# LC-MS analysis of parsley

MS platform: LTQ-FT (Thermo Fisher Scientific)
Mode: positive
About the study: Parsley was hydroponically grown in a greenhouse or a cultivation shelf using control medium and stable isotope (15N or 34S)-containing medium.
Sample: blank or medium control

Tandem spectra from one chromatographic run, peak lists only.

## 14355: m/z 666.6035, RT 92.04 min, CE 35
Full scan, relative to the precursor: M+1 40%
- (649.2557 | 66)
- (648.1960 | 100)
- (631.3444 | 29)
- (622.6008 | 14)
- (608.3367 | 13)
- (606.3408 | 24)
- (591.5598 | 38)
- (559.3144 | 15)
- (530.7391 | 13)
- (518.4345 | 16)

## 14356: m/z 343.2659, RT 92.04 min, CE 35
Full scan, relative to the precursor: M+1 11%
- (325.1648 | 100)
- (307.1347 | 5)

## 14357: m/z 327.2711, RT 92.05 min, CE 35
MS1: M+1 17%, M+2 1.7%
- (311.1492 | 3)
- (310.2216 | 100)
- (297.2433 | 4)
- (292.1630 | 5)
- (282.1506 | 11)
- (250.1976 | 5)
- (228.1556 | 4)
- (214.0121 | 6)
- (129.9855 | 3)
- (129.0266 | 4)

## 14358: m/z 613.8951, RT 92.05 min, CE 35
- (596.2290 | 57)
- (595.3791 | 68)
- (553.4897 | 94)
- (539.4534 | 100)
- (526.4883 | 79)
- (425.0323 | 53)
- (365.2315 | 51)
- (351.3382 | 73)
- (293.1125 | 71)
- (237.1486 | 61)

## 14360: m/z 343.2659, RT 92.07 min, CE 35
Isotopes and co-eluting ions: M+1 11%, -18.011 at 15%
- (326.1056 | 4)
- (325.1776 | 100)
- (307.2272 | 5)
- (123.0380 | 3)

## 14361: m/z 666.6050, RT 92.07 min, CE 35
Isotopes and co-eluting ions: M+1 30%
- (649.3464 | 13)
- (648.4435 | 100)
- (640.8708 | 12)
- (630.0467 | 18)
- (609.5413 | 13)
- (608.3946 | 11)
- (559.5945 | 15)
- (554.4639 | 14)
- (464.3116 | 13)
- (305.2404 | 13)

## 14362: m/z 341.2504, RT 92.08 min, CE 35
- (323.2917 | 100)
- (305.3023 | 6)
- (247.1938 | 6)
- (229.0895 | 4)
- (173.1167 | 5)
- (169.0036 | 5)
- (142.9624 | 4)
- (120.9978 | 4)

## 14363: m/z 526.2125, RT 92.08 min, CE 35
- (509.1693 | 100)
- (508.4704 | 65)
- (507.5517 | 43)
- (491.3502 | 23)
- (453.7457 | 18)
- (435.1445 | 19)
- (354.2278 | 21)
- (327.3138 | 23)
- (307.2169 | 18)
- (236.2766 | 17)

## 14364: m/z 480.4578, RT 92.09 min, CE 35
- (471.7216 | 15)
- (463.2276 | 22)
- (462.4040 | 100)
- (444.2021 | 12)
- (434.3186 | 12)
- (423.2533 | 11)
- (420.2758 | 39)
- (419.4505 | 18)
- (321.3852 | 12)
- (306.3717 | 13)

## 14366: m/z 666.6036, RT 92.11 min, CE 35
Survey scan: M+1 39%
- (649.2162 | 96)
- (648.3204 | 100)
- (606.4395 | 29)
- (578.0757 | 23)
- (563.2283 | 23)
- (534.4485 | 36)
- (508.4865 | 26)
- (394.1672 | 27)
- (388.0823 | 25)
- (381.2672 | 42)

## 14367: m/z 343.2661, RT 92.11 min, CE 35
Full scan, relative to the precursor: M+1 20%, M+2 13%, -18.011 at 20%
- (325.1911 | 100)
- (301.2755 | 5)
- (255.2625 | 3)

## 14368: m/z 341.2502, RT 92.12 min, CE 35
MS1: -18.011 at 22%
- (323.1841 | 100)
- (305.3046 | 5)
- (247.1739 | 6)
- (229.0203 | 5)
- (228.0659 | 3)
- (209.1227 | 5)
- (183.0278 | 5)
- (172.9397 | 4)
- (134.9749 | 5)

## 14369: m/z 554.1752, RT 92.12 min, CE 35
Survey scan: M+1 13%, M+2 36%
- (536.3338 | 62)
- (535.3972 | 100)
- (517.6187 | 28)
- (495.3123 | 35)
- (494.5229 | 31)
- (493.4373 | 39)
- (479.5297 | 29)
- (397.9168 | 19)
- (309.1464 | 23)
- (293.2880 | 21)

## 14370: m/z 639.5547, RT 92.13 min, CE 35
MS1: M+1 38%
- (621.4449 | 100)
- (611.3811 | 19)
- (593.8523 | 13)
- (537.5452 | 18)
- (467.2711 | 13)
- (406.7975 | 23)
- (389.2414 | 49)
- (386.9608 | 16)
- (371.2466 | 13)
- (283.9136 | 14)

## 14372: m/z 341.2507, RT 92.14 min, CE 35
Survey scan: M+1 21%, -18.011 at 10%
- (323.2013 | 100)
- (305.3011 | 6)
- (247.1906 | 8)
- (229.0898 | 3)
- (209.0680 | 4)
- (173.0708 | 4)
- (167.1956 | 3)
- (143.0587 | 3)

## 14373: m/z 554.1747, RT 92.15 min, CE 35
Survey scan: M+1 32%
- (536.3798 | 75)
- (535.3062 | 99)
- (495.2488 | 42)
- (493.4684 | 100)
- (491.3044 | 49)
- (479.2183 | 57)
- (395.3807 | 44)
- (324.1557 | 44)
- (323.2955 | 42)
- (211.1773 | 43)

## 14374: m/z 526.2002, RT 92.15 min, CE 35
- (516.8713 | 100)
- (509.1884 | 41)
- (508.3556 | 74)
- (507.5248 | 40)
- (468.3148 | 41)
- (465.0116 | 41)
- (453.7374 | 85)
- (327.3555 | 33)
- (313.3224 | 34)
- (280.3146 | 34)

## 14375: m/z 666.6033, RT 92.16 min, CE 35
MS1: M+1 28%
- (649.3813 | 100)
- (621.5974 | 21)
- (580.8505 | 16)
- (537.2361 | 52)
- (479.2944 | 51)
- (437.2675 | 25)
- (433.3956 | 23)
- (425.3431 | 18)
- (401.2987 | 18)
- (351.3804 | 17)

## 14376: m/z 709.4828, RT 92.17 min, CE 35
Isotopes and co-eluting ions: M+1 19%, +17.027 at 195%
- (691.8886 | 4)
- (691.0088 | 6)
- (651.6131 | 4)
- (649.4349 | 16)
- (621.4050 | 4)
- (597.5763 | 100)
- (535.8434 | 4)
- (379.3279 | 4)
- (250.9747 | 4)
- (223.1049 | 4)

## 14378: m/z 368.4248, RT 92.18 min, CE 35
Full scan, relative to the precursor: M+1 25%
- (368.4212 | 100)
- (351.2397 | 7)
- (350.3305 | 45)
- (333.0964 | 4)
- (327.2933 | 4)
- (321.9771 | 4)
- (312.3349 | 2)
- (285.2614 | 2)
- (281.0583 | 5)
- (280.1694 | 5)

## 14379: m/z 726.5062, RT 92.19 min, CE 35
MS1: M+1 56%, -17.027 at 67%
- (709.5927 | 26)
- (708.8541 | 45)
- (707.9436 | 33)
- (680.3717 | 14)
- (673.7198 | 15)
- (666.5095 | 16)
- (597.5956 | 100)
- (592.8466 | 15)
- (542.5681 | 16)
- (434.1178 | 14)

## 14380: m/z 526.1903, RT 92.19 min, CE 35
- (516.7990 | 23)
- (508.9028 | 100)
- (507.9201 | 66)
- (490.5115 | 37)
- (470.0362 | 24)
- (465.4011 | 42)
- (423.3731 | 26)
- (393.1395 | 48)
- (381.1520 | 41)
- (365.0470 | 33)

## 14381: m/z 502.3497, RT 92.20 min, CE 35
- (493.7689 | 27)
- (485.3400 | 15)
- (484.1863 | 25)
- (474.4594 | 8)
- (471.8561 | 11)
- (467.2181 | 9)
- (430.6664 | 100)
- (406.3855 | 11)
- (372.2905 | 9)
- (243.0627 | 10)

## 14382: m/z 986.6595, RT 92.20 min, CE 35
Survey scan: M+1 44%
- (969.3950 | 100)
- (895.1011 | 4)
- (725.3077 | 6)
- (617.1915 | 4)
- (573.7368 | 3)
- (441.4628 | 6)
- (426.3088 | 3)
- (397.3957 | 7)
- (317.2053 | 4)
- (291.2759 | 5)

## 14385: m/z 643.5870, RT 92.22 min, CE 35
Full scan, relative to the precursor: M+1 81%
- (626.5528 | 100)
- (609.1859 | 27)
- (587.3793 | 49)
- (586.1248 | 27)
- (535.2453 | 49)
- (380.4296 | 28)
- (361.1520 | 37)
- (342.1189 | 23)
- (298.3143 | 24)
- (267.2227 | 43)

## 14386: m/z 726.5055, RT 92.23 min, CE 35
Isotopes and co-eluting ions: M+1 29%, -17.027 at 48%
- (709.3497 | 55)
- (708.5952 | 90)
- (707.7058 | 16)
- (691.3547 | 23)
- (688.5450 | 22)
- (655.4709 | 18)
- (597.5251 | 100)
- (553.2654 | 14)
- (458.3106 | 15)
- (351.3351 | 16)

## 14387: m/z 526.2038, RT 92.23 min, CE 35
- (508.9716 | 69)
- (507.4745 | 100)
- (491.3452 | 26)
- (483.3548 | 23)
- (468.1543 | 34)
- (425.3060 | 25)
- (394.2680 | 25)
- (385.0148 | 25)
- (338.6824 | 30)
- (319.3958 | 23)

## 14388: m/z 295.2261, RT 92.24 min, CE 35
- (277.2541 | 100)
- (237.1375 | 4)

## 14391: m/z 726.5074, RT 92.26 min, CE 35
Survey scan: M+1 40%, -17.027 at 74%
- (709.5056 | 60)
- (708.5420 | 36)
- (695.3570 | 47)
- (666.3329 | 48)
- (608.1071 | 13)
- (604.6047 | 15)
- (597.3239 | 100)
- (527.2203 | 12)
- (456.4877 | 11)
- (421.5055 | 22)

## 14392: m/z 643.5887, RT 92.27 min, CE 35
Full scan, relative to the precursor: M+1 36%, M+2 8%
- (626.8852 | 78)
- (626.1495 | 100)
- (624.4566 | 63)
- (609.0655 | 65)
- (532.7197 | 44)
- (528.2466 | 70)
- (521.0752 | 67)
- (514.3134 | 82)
- (456.3508 | 44)
- (449.1492 | 87)

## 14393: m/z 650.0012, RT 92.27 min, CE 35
- (632.5938 | 46)
- (631.4321 | 84)
- (593.2300 | 33)
- (589.4916 | 100)
- (447.3635 | 23)
- (433.3843 | 37)
- (419.3752 | 23)
- (379.3904 | 31)
- (363.1799 | 24)
- (284.8338 | 45)

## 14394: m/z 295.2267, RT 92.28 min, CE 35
- (277.1921 | 100)
- (237.1509 | 4)

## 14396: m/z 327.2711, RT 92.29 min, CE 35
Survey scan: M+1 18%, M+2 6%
- (311.0877 | 100)
- (297.2000 | 6)
- (283.0603 | 8)
- (255.1476 | 17)
- (252.9363 | 20)
- (250.9071 | 12)
- (249.1823 | 4)
- (197.0824 | 6)
- (174.8167 | 4)
- (96.9949 | 4)

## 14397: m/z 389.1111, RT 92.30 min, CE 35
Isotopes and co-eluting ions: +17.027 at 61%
- (371.3190 | 100)
- (370.3468 | 58)
- (343.3031 | 15)
- (331.3714 | 47)
- (301.0150 | 14)
- (269.2625 | 18)
- (257.8870 | 21)
- (169.8503 | 15)
- (137.1015 | 25)
- (135.9964 | 18)

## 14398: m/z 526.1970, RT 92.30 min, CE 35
- (509.2403 | 64)
- (508.3367 | 95)
- (507.4202 | 71)
- (466.0292 | 100)
- (440.3388 | 25)
- (409.1772 | 29)
- (378.3645 | 25)
- (351.3418 | 30)
- (264.0564 | 28)
- (195.9496 | 25)

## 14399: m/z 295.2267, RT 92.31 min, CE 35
- (277.1859 | 100)
- (237.1343 | 5)

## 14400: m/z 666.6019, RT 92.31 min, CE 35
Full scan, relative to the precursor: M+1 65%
- (649.4241 | 100)
- (607.4503 | 24)
- (593.3599 | 20)
- (579.2559 | 28)
- (537.3969 | 29)
- (493.1469 | 16)
- (461.2053 | 22)
- (393.2340 | 22)
- (387.2297 | 18)
- (351.2447 | 21)

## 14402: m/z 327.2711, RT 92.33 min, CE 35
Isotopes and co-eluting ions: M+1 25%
- (311.2733 | 100)
- (293.0541 | 7)
- (283.1987 | 6)
- (269.2527 | 5)
- (255.1371 | 12)
- (252.9353 | 22)
- (251.1218 | 11)
- (215.1793 | 6)
- (183.1279 | 6)
- (174.9117 | 6)

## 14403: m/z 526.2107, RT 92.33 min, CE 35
- (509.0529 | 100)
- (507.7921 | 87)
- (492.7103 | 26)
- (477.4365 | 26)
- (465.6714 | 34)
- (438.2428 | 30)
- (435.5192 | 29)
- (253.2002 | 29)
- (221.0707 | 45)
- (211.1342 | 27)

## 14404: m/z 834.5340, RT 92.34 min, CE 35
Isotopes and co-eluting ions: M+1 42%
- (817.4990 | 100)
- (816.8321 | 58)
- (763.4296 | 21)
- (591.2039 | 97)
- (573.5777 | 94)
- (572.9339 | 28)
- (561.0502 | 35)
- (539.0630 | 45)
- (335.2104 | 28)
- (313.2945 | 58)

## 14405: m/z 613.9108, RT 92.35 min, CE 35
- (595.2253 | 100)
- (553.3848 | 47)
- (539.3600 | 47)
- (407.4097 | 23)
- (394.3226 | 30)
- (371.2834 | 21)
- (367.1972 | 40)
- (325.2994 | 29)
- (311.0374 | 31)
- (293.0257 | 22)

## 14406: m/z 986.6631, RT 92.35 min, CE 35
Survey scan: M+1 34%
- (969.6233 | 100)
- (968.8843 | 40)
- (950.7008 | 9)
- (810.3933 | 11)
- (704.6293 | 12)
- (652.6049 | 7)
- (573.0209 | 6)
- (518.2506 | 9)
- (441.0385 | 7)
- (422.3580 | 5)

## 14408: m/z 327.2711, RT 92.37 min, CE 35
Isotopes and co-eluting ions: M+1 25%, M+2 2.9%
- (312.2460 | 6)
- (311.1738 | 100)
- (293.1310 | 7)
- (282.7098 | 4)
- (255.0898 | 17)
- (253.0210 | 23)
- (250.9775 | 7)
- (214.9949 | 4)
- (197.1493 | 8)
- (156.9125 | 4)

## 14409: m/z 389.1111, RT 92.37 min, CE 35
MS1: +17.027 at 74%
- (371.3665 | 56)
- (361.2023 | 10)
- (360.3788 | 100)
- (357.3600 | 14)
- (353.2556 | 11)
- (315.2004 | 17)
- (313.6753 | 13)
- (278.8459 | 11)
- (255.2141 | 18)
- (229.1583 | 12)

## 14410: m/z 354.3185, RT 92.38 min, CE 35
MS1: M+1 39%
- (336.1668 | 75)
- (331.0491 | 37)
- (313.2630 | 100)
- (295.3013 | 7)

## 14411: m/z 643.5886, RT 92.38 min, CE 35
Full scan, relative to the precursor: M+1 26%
- (627.0271 | 100)
- (595.0800 | 22)
- (587.3924 | 19)
- (584.2147 | 19)
- (566.5223 | 16)
- (416.3926 | 21)
- (401.3132 | 16)
- (398.1632 | 16)
- (368.2834 | 19)
- (350.9373 | 19)

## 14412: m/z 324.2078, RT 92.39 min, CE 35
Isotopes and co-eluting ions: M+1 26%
- (268.1381 | 100)
- (212.1314 | 4)

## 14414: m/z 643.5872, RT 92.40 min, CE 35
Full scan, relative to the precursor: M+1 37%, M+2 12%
- (626.0145 | 31)
- (625.2579 | 100)
- (615.2628 | 15)
- (597.5417 | 20)
- (583.3774 | 20)
- (513.2458 | 19)
- (453.2829 | 17)
- (397.3348 | 20)
- (323.1345 | 15)
- (257.2313 | 15)

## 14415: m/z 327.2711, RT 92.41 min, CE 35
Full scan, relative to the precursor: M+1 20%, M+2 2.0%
- (311.0667 | 6)
- (310.1581 | 100)
- (292.2831 | 4)
- (282.2712 | 6)
- (250.2636 | 5)
- (228.1733 | 7)
- (214.1252 | 5)
- (155.1265 | 3)
- (130.0312 | 4)
- (129.0015 | 3)

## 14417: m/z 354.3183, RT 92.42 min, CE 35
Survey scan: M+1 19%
- (336.3260 | 74)
- (331.0231 | 36)
- (318.2001 | 4)
- (313.2621 | 100)
- (296.2428 | 4)
- (295.2709 | 7)

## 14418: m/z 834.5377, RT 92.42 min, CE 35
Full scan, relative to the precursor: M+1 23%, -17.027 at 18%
- (817.4636 | 100)
- (816.7559 | 45)
- (799.0275 | 28)
- (591.2105 | 70)
- (573.4927 | 79)
- (561.2253 | 18)
- (539.4124 | 46)
- (335.3188 | 39)
- (317.3477 | 29)
- (313.3333 | 69)

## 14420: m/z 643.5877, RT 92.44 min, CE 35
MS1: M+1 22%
- (625.2587 | 100)
- (615.4975 | 50)
- (583.2343 | 48)
- (552.9295 | 60)
- (527.3102 | 60)
- (525.0005 | 49)
- (446.9152 | 41)
- (437.2990 | 42)
- (413.0732 | 60)
- (305.1993 | 47)

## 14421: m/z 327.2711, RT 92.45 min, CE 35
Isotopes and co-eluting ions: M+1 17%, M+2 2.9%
- (311.0267 | 5)
- (310.2449 | 100)
- (309.3124 | 8)
- (292.3480 | 6)
- (282.1619 | 6)
- (250.1979 | 8)
- (249.1867 | 3)
- (228.2365 | 4)
- (214.1964 | 4)

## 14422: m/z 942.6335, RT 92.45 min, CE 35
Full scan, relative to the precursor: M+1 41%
- (925.2110 | 100)
- (881.3753 | 6)
- (713.2573 | 3)
- (670.9481 | 3)
- (642.1719 | 4)
- (582.6700 | 4)
- (499.3436 | 3)
- (397.0565 | 3)
- (317.3949 | 4)
- (291.0948 | 6)

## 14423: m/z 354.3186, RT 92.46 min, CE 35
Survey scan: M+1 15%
- (336.3640 | 85)
- (331.1142 | 45)
- (313.2464 | 100)
- (295.2530 | 5)
- (111.0669 | 4)

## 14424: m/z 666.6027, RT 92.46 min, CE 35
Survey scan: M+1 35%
- (649.3535 | 100)
- (609.2115 | 34)
- (593.2946 | 54)
- (537.3538 | 48)
- (493.3793 | 36)
- (461.3204 | 33)
- (435.2950 | 33)
- (423.4564 | 40)
- (365.2089 | 51)
- (249.2075 | 53)

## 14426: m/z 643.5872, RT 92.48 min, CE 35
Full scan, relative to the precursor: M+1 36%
- (625.6236 | 100)
- (597.3157 | 27)
- (585.6022 | 24)
- (583.3980 | 46)
- (569.3928 | 35)
- (483.2996 | 38)
- (379.1798 | 21)
- (371.0908 | 45)
- (295.2809 | 23)
- (237.0699 | 36)

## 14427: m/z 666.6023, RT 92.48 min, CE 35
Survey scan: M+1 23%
- (649.5967 | 37)
- (648.6414 | 100)
- (610.4741 | 18)
- (609.4253 | 14)
- (608.5494 | 12)
- (592.3895 | 25)
- (464.7271 | 13)
- (391.3503 | 13)
- (355.3284 | 14)
- (214.1294 | 13)

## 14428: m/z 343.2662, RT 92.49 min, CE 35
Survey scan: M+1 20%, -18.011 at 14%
- (325.2084 | 100)
- (307.3289 | 5)
- (301.2154 | 7)
- (255.1306 | 4)
- (174.9720 | 4)
- (123.0419 | 4)
- (108.9824 | 4)

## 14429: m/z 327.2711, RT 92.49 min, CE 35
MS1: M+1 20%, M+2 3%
- (311.0634 | 4)
- (310.1779 | 100)
- (292.1761 | 5)
- (282.2500 | 4)
- (250.1015 | 5)
- (249.0690 | 4)
- (228.1920 | 4)
- (214.0236 | 5)
- (155.9452 | 3)
